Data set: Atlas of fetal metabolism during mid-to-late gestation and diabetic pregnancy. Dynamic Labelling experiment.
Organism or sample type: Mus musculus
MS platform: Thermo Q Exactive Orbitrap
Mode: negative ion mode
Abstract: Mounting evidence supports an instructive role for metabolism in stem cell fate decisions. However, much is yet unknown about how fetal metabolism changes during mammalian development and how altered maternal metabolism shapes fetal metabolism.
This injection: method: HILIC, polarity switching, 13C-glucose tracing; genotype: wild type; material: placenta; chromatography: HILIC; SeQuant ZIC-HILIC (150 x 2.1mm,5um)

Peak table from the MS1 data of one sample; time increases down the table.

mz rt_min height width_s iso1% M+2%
589.9092 15.33 1.2e4 153 - -
133.0586 15.33 7.9e3 64 - -
236.9205 15.33 7.3e3 30 - -
203.0922 15.33 7.0e3 37 - -
582.7824 15.44 8.0e3 77 - -
128.0703 15.44 7.9e3 144 - -
97.0281 15.44 7.3e3 30 - -
196.9089 15.50 1.2e4 230 - -
184.0610 15.50 8.8e3 44 - -
215.0917 15.50 7.7e3 40 - -
180.9248 15.55 7.6e3 50 - -
343.8693 15.61 1.2e4 127 - -
361.0028 15.61 1.2e4 163 - -
478.8067 15.61 1.1e4 194 - -
290.8875 15.61 1.0e4 61 - -
264.1597 15.61 8.5e3 127 - -
193.0717 15.61 8.1e3 37 - -
161.8927 15.61 7.6e3 20 - -
239.8703 15.67 1.1e4 344 - -
248.0791 15.67 8.5e3 47 - -
155.0449 15.67 7.3e3 23 - -
448.8358 15.72 1.3e4 269 - -
340.9079 15.72 7.4e3 30 - -
442.8305 15.78 1.2e4 302 - -
350.8593 15.78 1.1e4 144 - -
386.8462 15.78 7.4e3 30 - -
246.8969 15.83 9.6e3 50 - -
454.8363 15.83 8.3e3 56 - -
215.0552 15.83 8.0e3 57 - -
134.8932 15.89 3.8e4 63 - -
498.7981 15.89 1.4e4 318 - -
136.8902 15.89 1.4e4 60 - -
208.9334 15.89 1.3e4 63 - -
286.8896 15.89 9.2e3 50 - -
71.0124 15.89 8.1e3 30 - -
246.0564 15.94 1.2e4 47 - -
464.8111 15.94 9.8e3 43 - -
448.8693 15.94 7.4e3 23 - -
116.9316 16.00 1.0e4 140 - -
228.0879 16.00 7.7e3 70 - -
